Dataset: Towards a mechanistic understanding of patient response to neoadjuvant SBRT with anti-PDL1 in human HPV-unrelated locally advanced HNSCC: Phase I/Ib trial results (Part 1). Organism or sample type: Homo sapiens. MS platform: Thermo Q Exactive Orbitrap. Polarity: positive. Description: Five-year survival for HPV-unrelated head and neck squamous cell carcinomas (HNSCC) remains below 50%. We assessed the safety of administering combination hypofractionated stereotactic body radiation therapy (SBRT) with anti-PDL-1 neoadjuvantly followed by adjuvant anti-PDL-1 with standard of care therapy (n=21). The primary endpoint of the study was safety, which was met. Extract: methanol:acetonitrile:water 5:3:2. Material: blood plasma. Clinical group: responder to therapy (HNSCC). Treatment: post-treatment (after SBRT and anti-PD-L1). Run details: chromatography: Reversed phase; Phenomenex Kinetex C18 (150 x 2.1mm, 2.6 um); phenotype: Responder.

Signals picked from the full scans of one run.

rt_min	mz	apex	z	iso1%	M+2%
0.61	971.802	3.1e5	-	-	-
0.61	463.025	2.8e5	-	-	-
0.61	610.914	2.8e5	-	-	-
0.61	205.058	2.6e5	-	-	-
0.61	309.130	2.6e5	-	-	-
0.61	259.064	2.4e5	-	-	-
0.61	531.013	2.2e5	-	-	-
0.61	768.342	2.1e5	-	-	-
0.61	561.128	2.0e5	-	-	-
0.61	501.086	2.0e5	-	-	-
0.61	711.351	2.0e5	-	-	-
0.61	802.336	1.9e5	-	-	-
0.61	336.015	1.9e5	-	-	-
0.61	634.150	1.8e5	-	-	-
0.61	395.039	1.7e5	-	-	-
0.61	904.318	1.7e5	-	-	-
0.61	724.876	1.6e5	-	-	-
0.61	427.067	1.6e5	-	-	-
0.61	245.048	1.6e5	-	-	-
0.61	938.310	1.5e5	-	-	-
0.61	516.998	1.5e5	-	-	-
0.61	775.827	1.4e5	-	-	-
0.61	584.985	1.3e5	-	-	-
0.61	576.105	1.2e5	-	-	-
0.61	666.988	1.1e5	-	-	-
0.61	193.083	8.7e4	-	-	-
0.61	907.325	3.2e5	2	176	-
0.61	542.927	2.7e5	-	-	-
0.61	779.338	1.7e5	2	74	-
0.61	746.887	1.6e5	-	-	-
0.61	758.869	1.5e5	-	-	-
0.61	792.863	1.5e5	-	-	-
0.61	449.010	1.3e5	-	-	-
0.61	181.083	1.3e5	-	-	-
0.61	599.000	1.2e5	-	-	-
0.61	205.155	1.1e5	-	-	-
0.61	512.916	1.0e5	-	-	-
0.62	301.141	3.2e5	-	-	-
0.62	214.056	2.7e5	-	-	-
0.62	560.131	2.5e5	-	-	-
0.62	188.176	2.5e5	-	-	-
0.62	199.990	2.4e5	-	-	-
0.62	608.868	2.2e5	-	-	-
0.62	601.383	2.1e5	-	-	-
0.62	189.134	2.0e5	-	-	-
0.62	847.325	1.8e5	2	85	-
0.62	745.345	1.8e5	-	-	-
0.62	649.123	1.6e5	1	65	-
0.62	448.885	1.3e5	-	-	-
0.62	122.925	1.3e5	-	-	-
0.62	167.068	1.2e5	-	-	-
0.62	376.941	9.9e4	-	-	-
0.62	444.929	9.4e4	-	-	-
0.62	391.952	3.2e5	-	-	-
0.62	901.811	3.2e5	-	-	-
0.62	268.962	3.1e5	-	-	-
0.62	263.056	2.8e5	-	-	-
0.62	527.927	2.7e5	-	-	-
0.62	595.915	2.6e5	-	-	-
0.62	258.899	2.5e5	-	-	-
0.62	240.967	2.3e5	-	-	-
0.62	489.950	2.3e5	-	-	-
0.62	609.930	2.2e5	-	-	-
0.62	677.918	2.1e5	-	-	-
0.62	663.900	2.1e5	-	-	-
0.62	195.099	2.0e5	-	-	-
0.62	201.073	1.6e5	-	-	-
0.62	353.976	1.5e5	-	-	-
0.62	171.062	1.4e5	-	-	-
0.62	323.965	1.3e5	-	-	-
0.62	635.148	1.3e5	-	-	-
0.62	271.981	1.2e5	-	-	-
0.62	306.977	1.2e5	-	-	-
0.62	166.047	1.1e5	-	-	-
0.62	137.009	1.1e5	-	-	-
0.62	209.115	1.1e5	-	-	-
0.62	168.063	8.9e4	-	-	-
0.63	234.894	3.1e5	-	-	-
0.63	305.960	2.7e5	-	-	-
0.63	150.932	2.2e5	-	-	-
0.63	207.014	2.1e5	-	-	-
0.63	286.907	2.1e5	-	-	-
0.63	337.981	1.5e5	-	-	-
0.63	104.993	2.8e5	-	-	-
0.63	200.068	2.0e5	-	-	-
0.63	233.001	1.6e5	-	-	-
0.64	175.058	2.9e5	-	-	-
0.64	249.983	1.8e5	-	-	-
0.64	365.105	1.4e5	-	-	-
0.64	261.011	3.1e5	-	-	-
0.64	157.061	1.2e5	-	-	-
0.65	121.072	2.9e5	-	-	-
0.65	143.081	2.3e5	-	-	-
0.65	98.513	2.0e5	-	-	-
0.65	260.973	1.5e5	-	-	-
0.65	98.919	9.6e4	-	-	-
0.65	139.050	3.2e5	-	-	-
0.65	188.128	2.8e5	-	-	-
0.65	122.027	2.7e5	-	-	-
0.65	250.973	2.6e5	-	-	-
0.65	80.050	2.5e5	-	-	-
0.65	124.897	2.5e5	-	-	-
0.65	170.062	2.3e5	-	-	-
0.65	276.119	2.1e5	-	-	-
0.65	100.113	1.9e5	-	-	-
0.65	99.044	1.8e5	-	-	-
0.65	277.089	1.7e5	-	-	-
0.65	298.100	1.6e5	-	-	-
0.65	179.048	1.6e5	-	-	-
0.65	157.097	1.5e5	-	-	-
0.65	265.023	1.1e5	-	-	-
0.65	134.027	1.0e5	-	-	-
0.66	88.040	3.2e5	-	-	-
0.66	144.065	3.2e5	-	-	-
0.66	181.008	3.2e5	-	-	-
0.66	231.972	3.2e5	-	-	-
0.66	260.949	3.0e5	-	-	-
0.66	298.052	2.9e5	-	-	-
0.66	69.071	2.9e5	-	-	-
0.66	141.959	2.8e5	-	-	-
0.66	209.092	2.6e5	-	-	-
0.66	263.013	2.6e5	-	-	-
0.66	155.043	2.6e5	-	-	-
0.66	219.047	2.5e5	-	-	-
0.66	150.998	2.4e5	-	-	-
0.66	202.093	2.3e5	-	-	-
0.66	178.086	2.3e5	-	-	-
0.66	126.895	2.3e5	-	-	-
0.66	150.977	2.2e5	-	-	-
0.66	194.118	2.2e5	-	-	-
0.66	169.977	2.2e5	-	-	-
0.66	142.086	2.1e5	-	-	-
0.66	178.008	2.0e5	-	-	-
0.66	201.030	1.9e5	-	-	-
0.66	200.128	1.8e5	-	-	-
0.66	158.003	1.8e5	-	-	-
0.66	163.060	1.8e5	-	-	-
0.66	154.047	1.5e5	-	-	-
0.66	186.018	1.4e5	-	-	-
0.66	188.035	1.4e5	-	-	-
0.66	232.044	1.3e5	-	-	-
0.66	284.995	1.2e5	-	-	-
0.66	89.507	1.1e5	-	-	-
0.66	193.028	1.1e5	-	-	-
0.66	112.076	1.0e5	-	-	-
0.66	131.070	8.8e4	-	-	-
0.66	255.046	8.7e4	-	-	-
0.67	332.958	2.9e5	-	-	-
0.67	114.055	2.2e5	-	-	-
0.67	178.134	1.9e5	-	-	-
0.67	97.534	1.4e5	-	-	-
0.67	111.021	1.3e5	-	-	-
0.67	157.083	1.1e5	-	-	-
0.67	231.084	9.8e4	-	-	-
0.67	239.149	3.1e5	-	-	-
0.67	372.101	2.6e5	-	-	-
0.67	310.999	2.0e5	-	-	-
0.67	294.981	2.0e5	-	-	-
0.67	205.097	1.9e5	-	-	-
0.67	122.547	1.5e5	-	-	-
0.67	180.087	1.4e5	-	-	-
0.67	380.969	1.3e5	-	-	-
0.67	158.012	1.3e5	-	-	-
0.67	134.039	1.2e5	-	-	-
0.67	404.847	1.1e5	-	-	-
0.67	290.001	1.1e5	-	-	-
0.67	610.183	1.1e5	-	-	-
0.67	158.081	9.7e4	-	-	-
0.67	201.073	9.6e4	-	-	-
0.67	199.169	8.8e4	-	-	-
0.68	258.865	3.0e5	-	-	-
0.68	180.904	2.7e5	-	-	-
0.68	320.865	2.4e5	-	-	-
0.68	200.907	2.3e5	-	-	-
0.68	172.956	2.2e5	-	-	-
0.68	280.847	2.2e5	-	-	-
0.68	158.922	2.2e5	-	-	-
0.68	134.045	2.0e5	-	-	-
0.68	260.862	1.6e5	-	-	-
0.68	729.839	1.4e5	-	-	-
0.68	89.060	1.2e5	-	-	-
0.68	360.883	1.0e5	-	-	-
0.68	121.975	9.9e4	-	-	-
0.68	95.086	9.9e4	-	-	-
0.68	727.835	9.8e4	-	-	-
0.68	213.983	7.7e4	-	-	-
0.68	198.097	3.0e5	-	-	-
0.68	188.951	1.0e5	-	-	-
0.68	181.026	1.0e5	-	-	-
0.68	278.880	9.9e4	-	-	-
0.68	186.954	9.7e4	-	-	-
0.68	140.070	9.0e4	-	-	-
0.68	162.034	7.7e4	-	-	-
0.69	160.097	1.6e5	-	-	-
0.69	258.110	1.4e5	-	-	-
0.69	181.999	1.4e5	-	-	-
0.69	183.996	1.3e5	-	-	-
0.69	156.984	1.2e5	-	-	-
0.69	718.021	9.4e4	-	-	-
0.69	673.850	8.5e4	-	-	-
0.69	144.009	7.7e4	-	-	-
0.69	720.018	5.9e4	-	-	-
0.69	161.993	5.1e4	-	-	-
0.69	112.087	4.0e4	-	-	-
0.69	146.081	2.9e5	-	-	-
0.69	75.064	2.0e5	-	-	-
0.69	171.149	1.9e5	-	-	-
0.69	115.039	1.6e5	-	-	-
0.69	84.058	1.2e5	-	-	-
0.69	519.139	1.1e5	-	-	-
0.69	343.005	1.1e5	-	-	-
0.69	614.776	1.0e5	-	-	-
0.69	198.010	1.0e5	-	-	-
0.69	716.025	8.1e4	-	-	-
0.69	100.051	6.8e4	-	-	-
0.69	185.993	4.4e4	-	-	-
0.69	142.123	4.0e4	-	-	-
0.70	86.061	2.6e5	-	-	-
0.70	218.984	2.4e5	-	-	-
0.70	75.045	1.6e5	-	-	-
0.70	102.092	1.4e5	-	-	-
0.70	90.092	1.3e5	-	-	-
0.70	154.086	1.1e5	-	-	-
0.70	174.149	1.0e5	-	-	-
0.70	178.993	7.4e4	-	-	-
0.70	345.002	6.7e4	-	-	-
0.70	168.065	6.7e4	-	-	-
0.70	139.112	6.6e4	-	-	-
0.70	223.966	6.2e4	-	-	-
0.70	341.008	5.6e4	-	-	-
0.70	177.958	4.8e4	-	-	-
0.70	158.981	4.4e4	-	-	-
0.70	131.010	2.7e5	-	-	-
0.70	97.077	1.5e5	-	-	-
0.70	116.011	1.3e5	-	-	-
0.70	215.999	6.9e4	-	-	-
0.70	270.933	6.7e4	-	-	-
0.70	81.071	6.6e4	-	-	-
0.70	275.934	5.1e4	-	-	-
0.70	210.009	5.0e4	-	-	-
0.70	195.968	5.0e4	-	-	-
0.70	236.957	4.4e4	-	-	-
0.70	267.012	4.4e4	-	-	-
0.70	612.162	4.3e4	-	-	-
0.70	172.170	3.7e4	-	-	-
0.71	338.902	8.4e4	-	-	-
0.71	116.995	4.2e4	-	-	-
0.71	228.232	4.0e4	-	-	-
0.72	137.071	3.5e4	-	-	-
0.72	138.049	3.2e4	-	-	-
0.72	130.123	5.6e4	-	-	-
0.72	116.053	3.4e4	-	-	-
0.73	125.082	1.4e5	-	-	-
0.73	100.989	6.4e4	-	-	-
0.73	196.961	5.3e4	-	-	-
0.73	203.980	4.1e4	-	-	-
0.73	129.074	3.8e4	-	-	-
0.73	128.082	3.2e4	-	-	-
0.73	84.056	2.0e5	-	-	-
0.73	181.071	1.8e5	-	-	-
0.73	144.982	1.4e5	-	-	-
0.73	81.018	1.1e5	-	-	-
0.73	103.051	1.1e5	-	-	-
0.73	229.907	9.0e4	-	-	-
0.73	127.075	8.8e4	-	-	-
0.73	169.122	7.8e4	-	-	-
0.73	158.154	7.8e4	-	-	-
0.73	124.076	6.5e4	-	-	-
0.73	153.022	5.7e4	-	-	-
0.73	146.980	5.4e4	-	-	-
0.73	332.933	4.0e4	-	-	-
0.73	87.081	3.7e4	-	-	-
0.73	193.930	3.5e4	-	-	-
0.73	113.096	3.5e4	-	-	-
0.73	235.133	3.3e4	-	-	-
0.73	97.040	3.2e4	-	-	-
0.74	159.083	1.5e5	-	-	-
0.74	315.080	1.3e5	-	-	-
0.74	235.092	1.1e5	-	-	-
0.74	224.067	9.3e4	-	-	-
0.74	177.087	5.6e4	-	-	-
0.74	291.906	5.0e4	-	-	-
0.74	211.133	3.7e4	-	-	-
0.74	179.091	3.4e4	-	-	-
0.74	135.117	3.3e4	-	-	-
0.74	316.093	2.8e4	-	-	-
0.74	499.056	2.7e4	-	-	-
0.75	187.133	5.0e4	-	-	-
0.75	144.048	3.5e4	-	-	-
0.75	195.102	3.2e4	-	-	-
0.75	446.053	5.3e4	-	-	-
0.75	444.056	5.0e4	-	-	-
0.75	393.050	3.7e4	-	-	-
0.75	391.053	3.5e4	-	-	-
0.76	713.066	2.0e5	-	-	-
0.76	711.069	1.8e5	-	-	-
0.76	114.987	3.6e4	-	-	-
0.77	89.072	4.0e4	-	-	-
0.78	338.050	2.0e5	-	-	-
0.78	340.047	1.8e5	-	-	-
0.78	715.063	1.6e5	-	-	-
0.78	179.040	1.2e5	-	-	-
0.78	177.043	1.1e5	-	-	-
0.78	709.072	9.9e4	-	-	-
0.78	117.103	9.9e4	-	-	-
0.78	336.053	9.7e4	-	-	-
0.78	127.075	9.0e4	-	-	-
0.78	717.060	8.9e4	-	-	-
0.78	342.044	7.3e4	-	-	-
0.78	285.047	5.8e4	-	-	-
0.78	116.985	4.9e4	-	-	-
0.78	283.049	4.0e4	-	-	-
0.78	757.016	4.0e4	-	-	-
0.78	181.037	3.4e4	-	-	-
0.79	110.060	2.7e5	-	-	-
0.79	172.977	2.5e5	-	-	-
0.79	128.951	1.8e5	-	-	-
0.79	129.046	1.5e5	-	-	-
0.79	214.003	1.2e5	-	-	-
0.79	137.987	1.1e5	-	-	-
0.79	169.977	9.9e4	-	-	-
0.79	189.959	8.5e4	-	-	-
0.79	381.986	7.3e4	-	-	-
0.79	111.985	6.7e4	-	-	-
0.79	234.043	5.5e4	-	-	-
0.79	220.953	5.1e4	-	-	-
0.79	190.987	5.0e4	-	-	-
0.79	230.983	4.9e4	-	-	-
0.79	158.961	4.5e4	-	-	-
0.79	233.875	4.4e4	-	-	-
0.79	441.899	4.4e4	-	-	-
0.79	379.899	2.5e5	-	-	-
0.79	233.982	1.0e5	-	-	-
0.79	114.972	5.9e4	-	-	-
0.79	186.993	4.7e4	-	-	-
0.80	72.045	8.3e4	-	-	-
0.80	313.948	7.1e4	-	-	-
0.80	319.896	6.8e4	-	-	-
0.80	301.930	5.5e4	-	-	-
0.80	298.949	2.6e5	-	-	-
0.80	299.932	2.2e5	-	-	-
0.80	332.977	1.9e5	-	-	-
0.80	240.987	1.6e5	-	-	-
0.80	232.953	1.5e5	-	-	-
0.80	571.926	1.1e5	-	-	-
0.80	317.899	1.0e5	-	-	-
0.80	334.925	9.9e4	-	-	-
0.80	272.007	9.0e4	-	-	-
0.80	300.946	8.8e4	-	-	-
0.80	263.911	7.8e4	-	-	-
0.80	381.896	7.5e4	-	-	-
0.80	260.993	7.0e4	-	-	-
0.80	209.937	6.9e4	-	-	-
0.80	276.987	6.4e4	-	-	-
0.80	340.959	6.0e4	-	-	-
0.80	277.972	5.7e4	-	-	-
0.80	149.940	5.5e4	-	-	-
0.80	139.086	5.0e4	-	-	-
0.80	344.930	4.5e4	-	-	-
0.80	263.956	4.4e4	-	-	-
0.80	583.207	3.6e4	-	-	-
0.80	126.046	3.4e4	-	-	-
0.81	490.975	3.0e5	1	18	30
0.81	201.956	2.4e5	-	-	-
0.81	495.931	2.3e5	-	-	-
0.81	166.053	1.7e5	-	-	-
0.81	429.025	1.3e5	-	-	-
0.81	291.987	9.8e4	-	-	-
0.81	633.925	9.6e4	-	-	-
0.81	727.975	8.6e4	-	-	-
0.81	279.927	8.5e4	-	-	-
0.81	307.024	7.6e4	-	-	-
0.81	333.981	7.1e4	-	-	-
0.81	322.077	6.8e4	-	-	-
0.81	749.958	6.7e4	-	-	-
0.81	192.032	5.6e4	-	-	-
0.81	309.961	5.6e4	-	-	-
0.81	304.938	5.5e4	-	-	-
0.81	198.992	3.9e4	-	-	-
0.81	718.887	7.6e4	-	-	-
0.81	252.972	7.5e4	-	-	-
0.81	183.138	7.4e4	-	-	-
0.81	471.954	7.3e4	-	-	-
0.81	557.931	5.4e4	-	-	-
0.81	248.149	4.8e4	-	-	-
0.81	201.148	3.7e4	-	-	-
0.82	459.954	1.8e5	-	-	-
0.82	651.981	1.3e5	1	47	-
0.82	517.898	1.2e5	-	-	-
0.82	519.896	8.2e4	-	-	-
0.82	539.876	5.5e4	-	-	-
0.82	416.967	5.4e4	-	-	-
0.82	121.101	4.0e4	-	-	-
0.82	217.971	3.9e4	-	-	-
0.82	374.097	3.9e4	-	-	-
0.82	153.055	3.7e4	-	-	-
0.83	125.023	2.5e5	-	-	-
0.83	629.998	2.3e5	-	-	-
0.83	839.052	1.4e5	-	-	-
0.83	207.050	9.7e4	-	-	-
